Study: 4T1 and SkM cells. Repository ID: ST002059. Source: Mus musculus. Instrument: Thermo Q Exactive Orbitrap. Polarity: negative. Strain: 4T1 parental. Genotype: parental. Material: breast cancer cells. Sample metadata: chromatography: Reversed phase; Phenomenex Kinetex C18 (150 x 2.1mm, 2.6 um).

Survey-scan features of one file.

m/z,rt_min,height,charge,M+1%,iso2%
404.776,0.66,5.1e5,-,-,-
570.621,0.66,5.1e5,-,-,-
512.662,0.66,5.0e5,-,-,-
214.836,0.66,4.9e5,-,-,-
286.772,0.66,4.8e5,-,-,-
510.664,0.66,4.8e5,-,-,-
282.824,0.66,4.7e5,-,-,-
110.898,0.66,4.7e5,-,-,-
450.710,0.66,4.4e5,-,-,-
568.624,0.66,4.0e5,-,-,-
526.659,0.66,4.0e5,-,-,-
408.745,0.66,3.9e5,-,-,-
82.971,0.66,3.9e5,-,-,-
354.780,0.66,3.9e5,-,-,-
282.778,0.66,3.8e5,-,-,-
564.586,0.66,3.7e5,-,-,-
486.665,0.66,3.7e5,1,52,-
440.680,0.66,3.7e5,-,-,-
362.812,0.66,3.6e5,-,-,-
294.842,0.66,3.5e5,-,-,-
234.886,0.66,3.4e5,-,-,-
506.627,0.66,3.4e5,-,-,-
274.792,0.66,3.3e5,-,-,-
350.803,0.66,3.3e5,-,-,-
294.804,0.66,3.3e5,-,-,-
456.700,0.66,3.3e5,-,-,-
580.649,0.66,3.2e5,-,-,-
232.890,0.66,3.2e5,-,-,-
522.690,0.66,3.2e5,-,-,-
340.783,0.66,3.2e5,-,-,-
520.693,0.66,3.1e5,-,-,-
485.667,0.66,3.1e5,-,-,-
280.874,0.66,3.1e5,-,-,-
360.815,0.66,3.0e5,-,-,-
466.704,0.66,3.0e5,-,-,-
398.741,0.66,3.0e5,-,-,-
406.774,0.66,2.8e5,-,-,-
578.652,0.66,2.8e5,-,-,-
584.618,0.66,2.7e5,-,-,-
472.694,0.66,2.7e5,-,-,-
508.669,0.66,2.7e5,-,-,-
342.734,0.66,2.7e5,-,-,-
644.574,0.66,2.7e5,-,-,-
338.833,0.66,2.6e5,-,-,-
446.719,0.66,2.5e5,-,-,-
572.619,0.66,2.5e5,-,-,-
379.742,0.66,2.5e5,-,-,-
226.816,0.66,2.5e5,-,-,-
292.807,0.66,2.5e5,-,-,-
514.659,0.66,2.5e5,-,-,-
156.877,0.66,2.5e5,-,-,-
588.612,0.66,2.4e5,-,-,-
352.800,0.66,2.4e5,-,-,-
498.639,0.66,2.3e5,-,-,-
381.739,0.66,2.3e5,-,-,-
460.738,0.66,2.2e5,-,-,-
340.830,0.66,2.2e5,-,-,-
420.771,0.66,2.2e5,-,-,-
603.581,0.66,2.2e5,1,44,-
484.668,0.66,2.2e5,-,-,-
518.607,0.66,2.2e5,-,-,-
476.751,0.66,2.2e5,-,-,-
646.571,0.66,2.1e5,-,-,-
796.420,0.66,2.1e5,-,-,-
402.690,0.66,2.1e5,-,-,-
224.912,0.66,2.1e5,-,-,-
174.930,0.66,2.1e5,-,-,-
582.645,0.66,2.0e5,-,-,-
414.735,0.66,2.0e5,-,-,-
282.872,0.66,1.9e5,-,-,-
478.729,0.66,1.9e5,-,-,-
418.791,0.66,1.8e5,-,-,-
400.692,0.66,1.8e5,-,-,-
410.721,0.66,1.8e5,-,-,-
493.653,0.66,1.8e5,-,-,-
578.563,0.66,1.7e5,-,-,-
460.648,0.66,1.7e5,-,-,-
642.577,0.66,1.7e5,-,-,-
566.626,0.66,1.6e5,-,-,-
418.774,0.66,1.6e5,-,-,-
478.748,0.66,1.6e5,-,-,-
224.819,0.66,1.6e5,-,-,-
524.686,0.66,1.6e5,-,-,-
409.720,0.66,1.6e5,-,-,-
352.762,0.66,1.6e5,-,-,-
566.583,0.66,1.5e5,-,-,-
350.764,0.66,1.5e5,-,-,-
542.628,0.66,1.5e5,-,-,-
798.417,0.66,1.5e5,-,-,-
762.488,0.66,1.5e5,-,-,-
638.607,0.66,1.5e5,-,-,-
524.662,0.66,1.4e5,-,-,-
546.622,0.66,1.4e5,-,-,-
676.509,0.66,1.4e5,-,-,-
508.624,0.66,1.4e5,-,-,-
556.597,0.66,1.4e5,-,-,-
520.604,0.66,1.4e5,-,-,-
413.736,0.66,1.4e5,-,-,-
592.672,0.66,1.4e5,-,-,-
526.637,0.66,1.3e5,-,-,-
